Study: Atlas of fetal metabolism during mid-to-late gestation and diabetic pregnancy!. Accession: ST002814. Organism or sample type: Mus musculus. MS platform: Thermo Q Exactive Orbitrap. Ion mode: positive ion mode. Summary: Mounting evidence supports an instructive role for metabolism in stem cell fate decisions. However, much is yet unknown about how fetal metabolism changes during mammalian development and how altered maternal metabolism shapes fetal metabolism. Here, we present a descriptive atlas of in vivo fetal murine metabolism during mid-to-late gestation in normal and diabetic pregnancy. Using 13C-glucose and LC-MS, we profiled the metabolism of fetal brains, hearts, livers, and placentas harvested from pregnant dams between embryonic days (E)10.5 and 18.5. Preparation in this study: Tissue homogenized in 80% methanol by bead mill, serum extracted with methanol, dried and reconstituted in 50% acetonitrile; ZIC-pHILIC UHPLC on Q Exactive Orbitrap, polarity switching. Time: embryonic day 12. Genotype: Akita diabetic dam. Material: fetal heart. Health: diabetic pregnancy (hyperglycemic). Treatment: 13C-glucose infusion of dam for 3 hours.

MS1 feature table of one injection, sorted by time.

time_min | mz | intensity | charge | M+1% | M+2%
8.19 | 468.2423 | 2.9e4 | - | - | -
8.19 | 167.1537 | 2.4e4 | - | - | -
8.24 | 110.0713 | 2.0e5 | - | - | -
8.24 | 198.0365 | 1.4e5 | - | - | -
8.24 | 156.0261 | 1.2e5 | - | - | -
8.24 | 239.1859 | 1.1e5 | - | - | -
8.24 | 134.0273 | 7.0e4 | - | - | -
8.24 | 238.0914 | 6.3e4 | - | - | -
8.24 | 89.0429 | 5.9e4 | - | - | -
8.24 | 511.0950 | 5.7e4 | - | - | -
8.24 | 456.1994 | 4.4e4 | - | - | -
8.24 | 450.1565 | 4.2e4 | - | - | -
8.24 | 250.0922 | 4.1e4 | - | - | -
8.24 | 187.0184 | 4.1e4 | - | - | -
8.24 | 329.1478 | 3.9e4 | - | - | -
8.24 | 74.0241 | 3.8e4 | - | - | -
8.24 | 212.1112 | 3.4e4 | - | - | -
8.24 | 304.0991 | 3.1e4 | - | - | -
8.24 | 141.1131 | 3.0e4 | - | - | -
8.24 | 345.1311 | 3.0e4 | - | - | -
8.24 | 270.0994 | 2.8e4 | - | - | -
8.24 | 319.1319 | 2.4e4 | - | - | -
8.24 | 349.1163 | 2.1e4 | - | - | -
8.29 | 168.0287 | 2.1e5 | - | - | -
8.29 | 560.0772 | 1.7e5 | 1 | 17 | -
8.29 | 365.1041 | 1.0e5 | - | - | -
8.29 | 195.0025 | 6.4e4 | - | - | -
8.29 | 378.0678 | 6.0e4 | - | - | -
8.29 | 245.0601 | 5.7e4 | - | - | -
8.29 | 178.0081 | 4.7e4 | - | - | -
8.29 | 306.0573 | 4.6e4 | - | - | -
8.29 | 260.0868 | 3.7e4 | - | - | -
8.29 | 308.0638 | 3.3e4 | - | - | -
8.29 | 176.0304 | 3.2e4 | - | - | -
8.29 | 381.0779 | 2.7e4 | - | - | -
8.29 | 453.0530 | 2.4e4 | - | - | -
8.35 | 173.0205 | 2.2e5 | - | - | -
8.35 | 431.0711 | 1.6e5 | 1 | 11 | -
8.35 | 311.1153 | 1.5e5 | - | - | -
8.35 | 312.1187 | 1.4e5 | - | - | -
8.35 | 188.0546 | 1.4e5 | - | - | -
8.35 | 316.1322 | 1.2e5 | 1 | 36 | 28
8.35 | 313.1221 | 1.0e5 | - | - | -
8.35 | 282.1173 | 1.0e5 | - | - | -
8.35 | 306.0743 | 9.3e4 | - | - | -
8.35 | 476.1599 | 4.7e4 | - | - | -
8.35 | 314.1256 | 4.5e4 | - | - | -
8.35 | 156.0971 | 4.4e4 | - | - | -
8.35 | 288.0643 | 4.1e4 | - | - | -
8.35 | 302.0623 | 4.0e4 | - | - | -
8.35 | 255.0080 | 3.8e4 | - | - | -
8.35 | 134.0808 | 3.4e4 | - | - | -
8.35 | 292.1015 | 3.3e4 | - | - | -
8.35 | 190.0613 | 2.9e4 | - | - | -
8.35 | 356.0856 | 2.6e4 | - | - | -
8.35 | 112.0506 | 2.3e4 | - | - | -
8.35 | 210.0603 | 2.3e4 | - | - | -
8.40 | 212.1272 | 1.6e5 | 1 | 8 | -
8.40 | 205.0813 | 1.4e5 | - | - | -
8.40 | 189.0580 | 5.3e4 | - | - | -
8.40 | 212.0513 | 4.9e4 | - | - | -
8.40 | 315.1287 | 3.5e4 | - | - | -
8.40 | 161.0915 | 2.0e4 | - | - | -
8.40 | 417.0895 | 1.9e4 | - | - | -
8.40 | 189.1130 | 1.7e4 | - | - | -
8.40 | 137.0805 | 1.5e4 | - | - | -
8.40 | 174.1276 | 1.1e4 | - | - | -
8.46 | 234.0242 | 1.9e5 | - | - | -
8.46 | 212.0860 | 1.9e5 | - | - | -
8.46 | 325.0419 | 1.8e5 | 1 | 16 | -
8.46 | 212.1306 | 1.6e5 | 1 | 8 | -
8.46 | 395.1076 | 1.4e5 | - | - | -
8.46 | 212.0118 | 1.4e5 | - | - | -
8.46 | 212.0631 | 1.4e5 | 1 | 9 | -
8.46 | 144.9817 | 9.3e4 | - | - | -
8.46 | 216.0137 | 5.9e4 | - | - | -
8.46 | 212.0776 | 5.2e4 | - | - | -
8.46 | 172.0714 | 5.1e4 | - | - | -
8.46 | 300.0371 | 5.1e4 | - | - | -
8.46 | 342.0682 | 5.0e4 | - | - | -
8.46 | 442.1836 | 4.4e4 | - | - | -
8.46 | 212.1218 | 3.4e4 | - | - | -
8.46 | 519.1769 | 3.1e4 | - | - | -
8.46 | 293.1048 | 2.7e4 | - | - | -
8.46 | 142.0859 | 2.6e4 | - | - | -
8.46 | 652.0506 | 2.6e4 | - | - | -
8.46 | 470.1421 | 2.2e4 | - | - | -
8.46 | 347.0237 | 2.0e4 | - | - | -
8.46 | 791.1510 | 2.0e4 | - | - | -
8.46 | 247.0918 | 1.8e4 | - | - | -
8.46 | 249.9981 | 1.6e4 | - | - | -
8.46 | 347.1660 | 1.6e4 | - | - | -
8.46 | 220.1172 | 1.6e4 | - | - | -
8.46 | 185.0552 | 1.5e4 | - | - | -
8.46 | 187.0960 | 1.1e4 | - | - | -
8.51 | 191.0657 | 1.4e5 | - | - | -
8.51 | 819.1220 | 1.2e5 | 1 | 33 | -
8.51 | 630.0691 | 1.1e5 | 1 | 30 | 20
8.51 | 615.1523 | 1.1e5 | 1 | 20 | -
8.51 | 614.1068 | 8.2e4 | 1 | 29 | 24
8.51 | 260.0522 | 5.9e4 | - | - | -
8.51 | 445.0592 | 5.4e4 | - | - | -
8.51 | 318.1285 | 5.4e4 | - | - | -
8.51 | 195.0421 | 4.7e4 | - | - | -
8.51 | 613.1030 | 4.5e4 | - | - | -
8.51 | 290.0192 | 4.4e4 | - | - | -
8.51 | 631.1336 | 4.3e4 | - | - | -
8.51 | 213.0396 | 4.3e4 | - | - | -
8.51 | 313.1743 | 4.0e4 | - | - | -
8.51 | 180.0865 | 3.8e4 | - | - | -
8.51 | 423.1814 | 3.7e4 | - | - | -
8.51 | 841.1019 | 3.6e4 | - | - | -
8.51 | 256.0935 | 3.3e4 | - | - | -
8.51 | 317.0636 | 3.3e4 | - | - | -
8.51 | 324.1489 | 3.1e4 | - | - | -
8.51 | 422.0345 | 3.1e4 | - | - | -
8.51 | 343.1219 | 2.9e4 | - | - | -
8.51 | 101.0711 | 2.1e4 | - | - | -
8.51 | 280.0337 | 1.5e4 | - | - | -
8.51 | 237.9957 | 1.4e4 | - | - | -
8.56 | 204.0860 | 2.1e5 | 1 | 10 | -
8.56 | 212.0592 | 1.8e5 | 1 | 7 | -
8.56 | 192.0319 | 1.6e5 | 1 | 20 | -
8.56 | 184.0081 | 8.9e4 | - | - | -
8.56 | 212.1796 | 5.2e4 | - | - | -
8.56 | 228.1224 | 3.3e4 | - | - | -
8.56 | 111.0553 | 2.5e4 | - | - | -
8.56 | 618.1612 | 2.1e4 | - | - | -
8.56 | 630.1292 | 1.7e4 | - | - | -
8.56 | 257.1680 | 1.6e4 | - | - | -
8.56 | 263.0071 | 1.4e4 | - | - | -
8.56 | 238.1792 | 1.3e4 | - | - | -
8.56 | 104.0424 | 1.2e4 | - | - | -
8.62 | 212.1049 | 1.5e5 | - | - | -
8.62 | 428.0352 | 1.4e5 | 1 | 10 | -
8.62 | 235.0917 | 9.3e4 | - | - | -
8.62 | 561.1955 | 6.0e4 | 1 | 56 | -
8.62 | 382.1329 | 5.4e4 | - | - | -
8.62 | 375.0427 | 5.4e4 | - | - | -
8.62 | 771.0873 | 3.9e4 | - | - | -
8.62 | 156.0563 | 3.8e4 | - | - | -
8.62 | 257.1482 | 3.7e4 | - | - | -
8.62 | 156.0237 | 3.5e4 | - | - | -
8.62 | 262.0680 | 3.0e4 | - | - | -
8.62 | 272.0868 | 2.8e4 | - | - | -
8.62 | 296.0966 | 2.3e4 | - | - | -
8.62 | 175.0822 | 2.0e4 | - | - | -
8.62 | 171.0049 | 1.6e4 | - | - | -
8.62 | 439.2092 | 1.1e4 | - | - | -
8.67 | 749.1056 | 1.0e5 | 1 | 37 | -
8.67 | 262.1023 | 7.0e4 | 1 | 20 | -
8.67 | 494.0798 | 5.5e4 | - | - | -
8.67 | 890.1241 | 4.8e4 | - | - | -
8.67 | 316.1608 | 4.2e4 | - | - | -
8.67 | 241.0482 | 3.5e4 | - | - | -
8.67 | 142.0193 | 3.0e4 | - | - | -
8.67 | 567.2157 | 2.6e4 | - | - | -
8.67 | 157.0967 | 2.5e4 | - | - | -
8.67 | 422.2232 | 2.3e4 | - | - | -
8.67 | 611.2305 | 1.8e4 | - | - | -
8.67 | 541.1620 | 1.6e4 | - | - | -
8.67 | 242.1855 | 1.6e4 | - | - | -
8.67 | 329.2001 | 1.5e4 | - | - | -
8.67 | 317.1530 | 1.5e4 | - | - | -
8.67 | 104.0592 | 1.0e4 | - | - | -
8.67 | 153.0906 | 1.0e4 | - | - | -
8.72 | 325.0912 | 1.8e5 | 1 | 8 | -
8.72 | 212.0151 | 7.7e4 | - | - | -
8.72 | 157.0735 | 6.0e4 | - | - | -
8.72 | 156.0545 | 4.4e4 | - | - | -
8.72 | 319.1599 | 3.7e4 | - | - | -
8.72 | 323.1801 | 3.5e4 | - | - | -
8.72 | 422.1243 | 3.5e4 | - | - | -
8.72 | 142.0707 | 3.3e4 | - | - | -
8.72 | 275.1701 | 2.5e4 | - | - | -
8.72 | 156.1297 | 2.5e4 | - | - | -
8.72 | 116.1070 | 2.4e4 | - | - | -
8.72 | 193.1329 | 2.0e4 | - | - | -
8.72 | 95.0606 | 1.5e4 | - | - | -
8.72 | 303.1762 | 1.2e4 | - | - | -
8.72 | 225.1224 | 1.2e4 | - | - | -
8.77 | 565.0818 | 1.8e5 | 1 | 9 | -
8.77 | 268.1018 | 7.8e4 | - | - | -
8.77 | 367.1632 | 6.6e4 | - | - | -
8.77 | 706.1006 | 5.7e4 | - | - | -
8.77 | 212.1080 | 5.1e4 | - | - | -
8.77 | 221.0762 | 4.8e4 | - | - | -
8.77 | 158.0806 | 4.6e4 | - | - | -
8.77 | 143.0232 | 2.3e4 | - | - | -
8.77 | 261.1544 | 2.3e4 | - | - | -
8.77 | 289.1608 | 2.1e4 | - | - | -
8.77 | 220.9988 | 2.0e4 | - | - | -
8.77 | 569.0535 | 1.9e4 | - | - | -
8.77 | 226.1909 | 1.7e4 | - | - | -
8.77 | 231.0259 | 1.6e4 | - | - | -
8.77 | 111.0747 | 1.1e4 | - | - | -
8.77 | 99.0555 | 1.1e4 | - | - | -
8.83 | 446.0451 | 1.8e5 | - | - | -
8.83 | 188.1752 | 7.3e4 | - | - | -
8.83 | 587.0653 | 7.3e4 | - | - | -
